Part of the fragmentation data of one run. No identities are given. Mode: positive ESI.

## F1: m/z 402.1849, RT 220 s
143.0616=3
145.0416=38
146.0463=3
147.0582=12
199.0577=7
225.1475=4
238.1210=6
253.1446=27
254.1505=5
281.1428=8
299.1532=100
300.1565=22
301.1570=3
327.1490=13
328.1520=3

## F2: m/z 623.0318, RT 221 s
125.9669=5
269.9250=5
289.9319=7
290.9162=5
291.9271=4
329.9480=5
331.9442=11
351.9516=8
353.9496=4
373.9559=5
393.9637=22
413.9718=13
415.9667=12
455.9841=19
457.9799=5
475.9908=26
477.9856=36
478.9824=5
540.0046=100
541.0068=10
558.0169=34
623.0319=100

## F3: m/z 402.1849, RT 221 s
119.0596=6
121.0743=6
131.0613=7
133.0764=8
143.0619=7
145.0419=37
145.0787=6
147.0558=7
161.0737=6
173.0727=5
197.1126=6
199.0575=8
225.1464=6
253.1454=23
280.1057=5
281.1398=9
283.1544=5
299.1154=13
299.1534=100
300.1198=6
300.1544=22
321.2024=5
327.1494=16
339.1506=7
349.2062=8
351.2218=5
367.2191=9
385.2341=11

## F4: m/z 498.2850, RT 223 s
107.0574=3
125.9967=100
126.9986=3
127.9930=4
147.0940=4
159.0952=9
161.1116=5
199.1294=5
208.0457=3
211.1314=5
213.1477=3
241.1432=4
309.2472=4
319.2322=12
320.2359=3
337.2437=29
338.2463=8
355.2542=28
356.2565=8
462.2632=7
480.2737=18
481.2770=5
496.2699=3

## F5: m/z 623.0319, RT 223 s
287.9348=4
289.9321=6
329.9486=4
331.9447=10
351.9530=7
353.9464=3
373.9553=4
393.9636=18
413.9701=12
415.9656=12
455.9826=16
457.9803=4
475.9903=17
477.9863=31
540.0042=90
541.0081=9
558.0137=25
623.0313=100

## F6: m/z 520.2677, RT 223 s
147.9811=100
148.9843=7
393.2336=12
394.2388=4
394.2598=4
502.2595=5
517.2740=6
517.3112=6
518.2506=20
520.2662=20

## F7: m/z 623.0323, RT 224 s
269.9236=4
287.9358=4
289.9321=7
290.9177=4
291.9271=4
331.9435=11
333.9414=4
351.9515=8
353.9468=5
393.9641=23
395.9604=4
413.9709=15
415.9668=11
455.9841=18
457.9792=6
475.9894=20
477.9851=36
540.0044=93
541.0077=10
558.0155=29
559.0170=4
623.0313=100

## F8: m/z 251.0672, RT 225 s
166.0319=6
167.0369=5
168.0483=4
169.0536=2
179.0417=3
180.0483=17
181.0539=4
183.0355=12
184.0436=17
185.0497=4
191.0419=7
194.0288=4
198.0591=2
199.0703=2
206.0675=2
208.0456=30
209.0491=4
219.0394=22
236.0428=60
237.0465=7
240.0395=10
241.0386=2
251.0674=100

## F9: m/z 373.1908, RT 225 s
93.0423=6
95.0566=5
97.0345=3
105.0412=3
107.0566=6
131.0615=5
135.0558=3
135.0910=4
145.0784=4
149.1100=3
157.0815=3
159.0950=4
173.1112=4
181.1044=3
183.0959=3
184.0504=3
187.1272=3
213.1092=4
215.1264=4
229.0681=3
269.1795=4
313.1703=3
343.1889=4
353.1635=4
355.1819=3
357.1925=7
371.1757=12
373.1905=100

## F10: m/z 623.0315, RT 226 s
125.9661=4
269.9256=4
287.9355=6
289.9309=8
290.9165=5
309.9418=5
331.9450=11
351.9507=9
353.9472=6
373.9563=4
393.9637=22
395.9625=4
413.9713=14
415.9681=13
455.9823=19
457.9798=6
475.9893=20
477.9855=40
540.0042=99
541.0059=11
558.0146=31
623.0317=100

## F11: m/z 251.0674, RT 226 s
164.0257=3
166.0314=6
167.0388=8
168.0464=4
179.0428=3
180.0480=12
181.0561=3
183.0359=10
184.0431=18
185.0504=8
191.0425=9
194.0259=3
195.0328=2
198.0626=4
199.0650=2
208.0456=26
209.0482=3
219.0391=18
236.0424=57
237.0457=8
240.0373=7
251.0674=100

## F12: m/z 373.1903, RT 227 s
81.0371=11
95.0550=8
107.0583=6
121.0364=8
123.0545=8
131.0612=7
133.0790=9
135.0575=11
147.0929=7
149.0749=7
157.0795=9
162.0303=7
163.0899=7
173.0736=6
175.0894=6
175.1298=6
187.0885=6
187.1275=6
189.0405=6
199.1323=7
243.0832=6
315.1471=9
327.1477=14
355.1449=7
355.1812=14
371.1305=6
371.1726=23
373.1921=100

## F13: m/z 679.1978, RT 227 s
107.0210=28
121.0030=22
199.0583=64
200.0620=11
215.0537=30
227.0544=31
329.0725=25
330.0738=11
331.0892=37
343.0872=33
344.0915=23
345.0673=55
346.0752=47
347.0841=34
348.0894=17
359.0832=100
360.0867=39
451.1141=11
453.1298=63
454.1312=13
463.1148=12
479.1130=19
491.1092=33
492.1170=12
573.1517=16
585.1526=53
586.1593=25
679.2008=22

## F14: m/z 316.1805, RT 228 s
107.0567=2
117.0432=8
119.0598=3
129.0448=4
143.0620=4
145.0774=3
147.0580=3
157.0806=3
159.0947=3
171.0581=4
171.0969=4
187.0575=3
189.0357=47
189.0715=5
190.0388=6
200.0876=3
201.0367=10
211.0945=3
211.1307=3
214.1063=7
215.0531=20
216.0567=3
269.1776=3
270.1725=3
271.1892=2
297.0274=3
300.1480=3
316.1805=100

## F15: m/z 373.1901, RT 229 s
95.0552=8
109.0749=9
123.0535=9
125.0361=6
131.0628=6
133.0781=11
143.0643=6
145.0754=8
147.0952=14
149.0716=7
159.0968=9
161.0729=7
165.0655=6
173.0773=6
175.0896=5
181.0657=5
195.0999=5
197.1169=10
241.1843=11
253.1767=5
271.1891=6
297.9764=7
315.1439=6
327.1479=5
355.1499=7
355.1804=8
371.1765=9
373.1910=100

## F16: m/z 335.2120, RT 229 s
81.0386=29
93.0404=33
95.0569=42
105.0421=81
107.0581=34
109.0731=40
119.0594=48
121.0754=83
131.0609=51
133.0768=75
135.0933=47
145.0771=79
147.0939=100
149.1095=57
157.0793=27
159.0950=82
161.1111=97
171.0972=65
173.1129=93
185.1129=36
187.1284=83
197.1146=47
199.1294=31
211.1304=30
253.1821=35
271.1935=50
289.2030=73
291.2201=28

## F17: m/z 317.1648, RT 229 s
129.0455=6
143.0623=7
145.0418=11
147.0570=8
157.0431=11
157.0792=4
169.0804=3
171.0600=29
181.0806=3
189.0721=100
190.0752=11
195.0981=5
201.0729=16
209.1150=7
215.0898=11
227.1270=8
251.1658=4
253.1453=5
269.1765=4
271.1571=3
317.1642=15

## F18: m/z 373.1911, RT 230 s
95.0563=10
131.0609=8
133.0764=10
135.0574=7
145.0789=12
147.0346=7
147.0949=11
159.0594=8
159.0959=12
173.1126=9
185.1096=9
187.0949=9
187.1322=11
189.0731=11
201.1484=8
211.1289=10
213.1051=7
215.0566=11
235.1319=7
299.1507=8
299.1867=12
315.1481=9
315.1808=7
327.1499=11
343.1422=10
353.2425=8
371.1761=12
373.1903=100

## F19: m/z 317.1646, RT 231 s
129.0447=8
131.0607=3
143.0622=8
145.0415=11
145.0782=4
147.0574=10
157.0430=14
171.0600=34
172.0639=4
189.0721=100
190.0761=11
195.0990=3
201.0733=16
209.1149=7
215.0899=13
227.1276=9
253.1447=4
271.1563=4
317.1640=13

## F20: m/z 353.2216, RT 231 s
93.0412=7
105.0416=15
107.0589=10
109.0744=10
119.0589=11
121.0747=14
133.0764=10
135.0584=7
145.0779=14
147.0935=10
157.0785=13
159.0973=12
169.0768=8
171.0972=10
177.1069=9
189.1056=7
199.1277=11
201.1452=10
227.1264=8
241.1775=7
269.1773=9
271.1933=7
273.1703=13
287.1863=10
289.2067=7
315.1832=9
351.2032=10
353.2213=100

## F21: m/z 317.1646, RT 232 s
105.0426=3
129.0453=9
131.0606=7
133.0770=4
143.0625=14
145.0411=12
145.0778=6
146.0472=5
147.0578=15
149.0370=4
155.0635=6
157.0425=17
157.0788=4
159.0586=4
171.0602=41
172.0631=6
175.0562=4
181.0803=5
189.0723=100
190.0755=12
195.0983=6
201.0736=20
209.1147=10
215.0902=17
227.1270=8
253.1425=4
271.1572=4
317.1656=12

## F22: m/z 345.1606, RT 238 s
143.0614=6
145.0412=5
155.0639=8
157.0797=14
177.0348=14
197.0771=6
201.0731=4
203.0508=3
217.0693=100
218.0725=11
229.0702=14
235.1334=4
243.0869=21
253.1443=14
254.1478=3
281.1414=4
299.1531=13
345.1613=10

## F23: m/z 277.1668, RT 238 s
93.0408=18
95.0559=15
105.0413=15
107.0585=13
109.0371=39
109.0750=9
111.0527=16
119.0591=12
121.0752=100
122.0795=13
123.0549=94
131.0618=11
133.0767=9
139.0883=39
145.0787=11
147.0578=12
147.0932=9
149.0742=13
157.0793=14
161.0733=13
171.0967=12
173.0751=12
173.1119=43
213.1462=36
229.1433=12
231.1586=58
275.1509=13
277.1675=28

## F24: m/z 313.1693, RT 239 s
129.0451=4
131.0612=9
145.0415=9
157.0792=9
159.0589=100
160.0628=12
169.0805=5
171.0956=3
181.0807=4
183.0969=5
185.0768=29
186.0798=4
195.0981=9
197.0776=8
197.1135=3
209.1156=3
211.0942=13
237.1118=4
251.1646=7
252.1368=14
253.1409=3
267.1596=7
269.1779=6
313.1688=35

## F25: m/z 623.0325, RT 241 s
287.9356=4
289.9321=6
291.9279=4
331.9435=9
351.9514=7
353.9466=4
393.9646=17
413.9708=12
415.9676=12
455.9831=19
457.9764=4
475.9912=19
477.9857=34
540.0043=88
541.0051=8
558.0148=26
623.0320=100

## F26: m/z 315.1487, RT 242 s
145.0413=5
157.0430=9
159.0587=8
171.0597=9
173.0402=3
187.0562=100
188.0599=14
199.0576=17
213.0741=24
227.1279=4
269.1405=4
315.1494=5

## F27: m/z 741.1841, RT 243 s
119.0230=5
147.0212=100
148.0246=10
165.0336=6
287.0435=20
288.0466=3

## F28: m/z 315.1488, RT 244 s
145.0419=5
157.0426=9
159.0584=4
171.0599=9
173.0385=3
187.0564=100
188.0598=12
199.0574=16
213.0741=25
214.0774=4
227.1273=4
269.1402=5
315.1483=7

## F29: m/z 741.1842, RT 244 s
119.0228=5
147.0212=100
148.0245=10
165.0335=6
287.0432=22
288.0471=3

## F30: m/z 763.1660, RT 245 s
147.0213=20
148.0249=2
148.9989=5
149.0734=2
184.0521=1
187.0170=2
239.0543=5
285.0618=2
308.0200=4
309.0266=4
313.0576=14
314.0587=2
315.1433=3
317.2044=2
345.1681=2
361.0164=2
379.0275=2
399.0750=1
425.1494=2
426.1541=1
429.2153=2
446.2569=1
477.1119=24
478.1162=7
479.1172=2
615.0829=1
761.4064=1
763.1665=100

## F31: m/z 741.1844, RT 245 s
119.0231=5
147.0212=100
148.0246=10
165.0337=4
287.0433=23
288.0470=4

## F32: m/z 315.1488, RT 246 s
109.0738=5
123.0914=5
133.0774=4
145.0416=5
149.0735=11
157.0424=9
159.0593=6
161.0378=4
171.0591=9
173.0397=4
175.0921=4
185.0768=3
187.0563=100
188.0594=9
189.0705=4
189.1079=5
197.1144=6
199.0572=18
201.0725=3
211.1317=4
213.0742=32
214.0775=4
215.1264=3
227.1278=5
253.1795=8
269.1413=5
271.1923=8
315.1499=13

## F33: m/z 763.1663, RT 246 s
147.0212=13
147.0934=2
148.9963=4
184.0555=3
187.1285=2
217.0697=3
229.0337=2
239.0515=5
308.0151=4
309.0237=2
310.1403=2
313.0583=14
314.0634=3
317.1981=3
380.0317=2
403.2047=2
425.1532=5
426.1643=3
431.2080=2
477.1114=28
478.1123=8
479.1195=2
511.2981=2
513.3203=2
761.3612=3
761.4235=4
761.4956=2
763.1669=100

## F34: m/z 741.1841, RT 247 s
119.0229=6
147.0213=100
148.0249=11
165.0323=4
287.0430=26
288.0467=5

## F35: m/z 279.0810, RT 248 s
81.0388=3
171.0148=3
173.0311=13
201.0281=100
202.0332=12
219.0411=71
220.0447=10
279.0809=90

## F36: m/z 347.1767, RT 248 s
95.0551=11
105.0420=10
109.0726=10
131.0617=9
145.0439=10
145.0779=12
159.0941=10
173.1122=14
186.0849=35
187.0559=100
188.0579=11
199.0569=10
201.0710=13
213.0729=17
219.0843=33
227.1290=10
255.1606=16
261.1358=11
269.1410=17
269.1815=11
272.1272=11
285.1738=18
299.1540=9
301.1673=16
315.1482=100
316.1529=16
329.1649=33
347.1750=21

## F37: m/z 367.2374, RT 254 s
95.0556=8
97.0369=7
107.0584=10
133.0773=8
135.0545=7
135.0872=5
137.0715=6
145.0748=7
147.0922=6
149.0729=8
159.0624=5
159.0959=8
165.0701=8
171.0975=5
173.1101=7
175.0921=10
195.0841=5
201.1090=5
207.0875=6
224.1381=5
231.0534=5
241.1849=5
259.1931=6
277.1957=6
285.1689=6
287.1854=9
351.1468=6
367.2383=100

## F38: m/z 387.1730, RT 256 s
93.0399=6
103.0264=3
105.0419=100
106.0455=8
121.0386=15
191.0156=12
209.0281=3

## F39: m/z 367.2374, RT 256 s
97.0712=4
105.0431=5
107.0582=8
121.0738=8
123.0910=7
131.0618=10
133.0763=5
137.0723=7
147.0579=4
149.0770=7
149.1108=5
159.0934=6
161.0746=9
161.1121=6
163.0921=7
167.0844=7
175.0871=4
195.0824=5
197.1138=8
217.1395=4
227.1264=5
245.0980=6
269.1793=13
270.1812=5
271.1909=5
333.1954=5
349.2343=5
367.2379=100

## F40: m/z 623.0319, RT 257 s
269.9225=4
289.9317=6
290.9176=4
291.9271=4
331.9442=9
351.9521=7
353.9471=5
373.9572=5
393.9638=21
395.9606=4
413.9716=12
415.9673=12
455.9834=17
457.9775=5
475.9899=20
477.9843=35
540.0042=90
541.0071=10
558.0153=30
623.0327=100

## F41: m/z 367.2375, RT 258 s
95.0557=6
107.0561=8
121.0717=8
123.0908=5
135.0921=7
143.0611=8
149.1112=5
159.0970=7
161.0723=5
161.1108=8
171.0966=6
189.1043=7
195.0966=6
199.1292=6
209.1141=6
211.1299=6
213.1079=8
241.1792=6
245.1332=5
252.1624=6
253.1823=12
255.1596=7
269.1772=10
287.1852=9
315.1848=7
333.2017=7
365.2213=9
367.2384=100

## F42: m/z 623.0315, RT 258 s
269.9235=6
287.9351=4
289.9318=8
290.9150=5
291.9269=4
309.9399=4
311.9377=4
331.9445=11
333.9391=4
351.9517=8
353.9471=5
373.9576=4
393.9649=25
395.9610=4
413.9720=16
415.9669=13
455.9840=21
457.9780=6
475.9888=22
477.9861=38
540.0044=98
541.0062=10
558.0160=33
559.0173=4
623.0317=100

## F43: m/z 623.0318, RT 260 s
269.9237=4
289.9318=8
290.9145=4
291.9277=4
329.9477=5
331.9455=11
351.9519=8
353.9483=5
373.9552=4
393.9639=20
395.9587=4
413.9709=13
415.9681=11
455.9843=17
457.9787=5
475.9907=18
477.9859=34
540.0038=89
541.0079=11
558.0146=26
623.0317=100

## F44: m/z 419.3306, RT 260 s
81.0386=20
93.0397=25
95.0563=40
107.0578=43
109.0743=22
119.0595=13
121.0751=36
123.0898=13
127.0860=15
133.0787=18
135.0929=40
145.0779=17
147.0944=13
149.1088=26
161.1137=13
163.1259=15
175.1287=12
177.1444=18
189.1436=12
205.1409=14
207.1539=14
235.1546=20
249.1694=16
263.1861=17
329.2735=17
347.2856=100
348.2883=21
365.2959=43

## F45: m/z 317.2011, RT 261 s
105.0442=9
107.0578=10
109.0747=6
119.0582=8
121.0754=19
131.0618=8
133.0778=8
135.0911=8
143.0611=7
145.0776=19
147.0578=10
147.0945=16
149.0375=7
149.0734=100
150.0774=7
155.0640=10
159.0955=7
163.0903=9
171.0964=10
183.0985=11
187.0937=8
189.1071=14
195.0847=6
197.1147=14
211.1313=8
253.1795=11
271.1945=17
317.1998=12

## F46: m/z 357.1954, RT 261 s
95.0568=5
107.0568=8
119.0596=14
133.0780=6
135.0565=6
135.0954=4
145.0771=7
155.0634=10
157.0753=6
159.0973=8
189.1098=4
211.1335=7
239.1803=4
253.1796=18
254.1866=5
339.1890=5
355.1763=6
355.2387=4
357.1951=100

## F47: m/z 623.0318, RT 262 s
287.9343=4
289.9306=7
329.9482=4
331.9438=11
333.9403=4
351.9515=8
353.9466=5
373.9577=4
393.9634=20
395.9619=4
413.9716=12
415.9663=12
455.9839=18
457.9793=5
475.9907=20
477.9845=36
540.0045=95
541.0056=8
558.0151=33
623.0314=100

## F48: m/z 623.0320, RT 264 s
269.9224=4
289.9330=6
290.9152=4
331.9445=10
351.9512=7
353.9482=4
393.9638=17
395.9594=5
413.9718=12
415.9675=11
455.9835=15
457.9784=4
475.9893=18
477.9845=35
478.9845=4
540.0034=84
541.0080=8
558.0151=25
623.0314=100

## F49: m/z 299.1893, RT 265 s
105.0421=4
117.0427=5
119.0595=8
121.0747=3
129.0448=3
130.0527=6
131.0608=18
143.0614=4
145.0779=100
146.0819=11
147.0934=8
157.0790=4
159.0956=4
169.0811=6
171.0969=4
183.0978=5
185.1127=4
197.1145=11
253.1836=3
284.1661=7
299.1889=26

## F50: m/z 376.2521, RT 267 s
125.0442=2
126.0303=2
191.0983=2
208.1275=5
209.1113=17
210.1133=2
218.1113=9
219.0979=3
274.1778=2
275.1624=10
276.1656=2
292.1910=29
293.1753=15
294.1779=2
302.1754=31
303.1776=6
343.2184=2
358.2407=3
376.2518=100

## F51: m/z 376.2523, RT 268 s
93.0397=1
95.0565=1
125.0443=4
126.0303=5
191.0985=2
192.0838=1
208.1262=5
209.1119=21
210.1139=3
218.1126=9
219.0984=3
274.1796=1
275.1633=13
276.1649=1
292.1901=31
293.1753=24
294.1759=4
302.1743=31
303.1776=7
304.1815=1
343.2160=2
358.2422=4
376.2519=100

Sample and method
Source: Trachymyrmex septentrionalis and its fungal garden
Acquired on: impact HD
Extract: dichloromethane:methanol 2:1
Material: fungus garden
Latitude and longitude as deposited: 39.71 N, 74.66 W
Chamber: top
Data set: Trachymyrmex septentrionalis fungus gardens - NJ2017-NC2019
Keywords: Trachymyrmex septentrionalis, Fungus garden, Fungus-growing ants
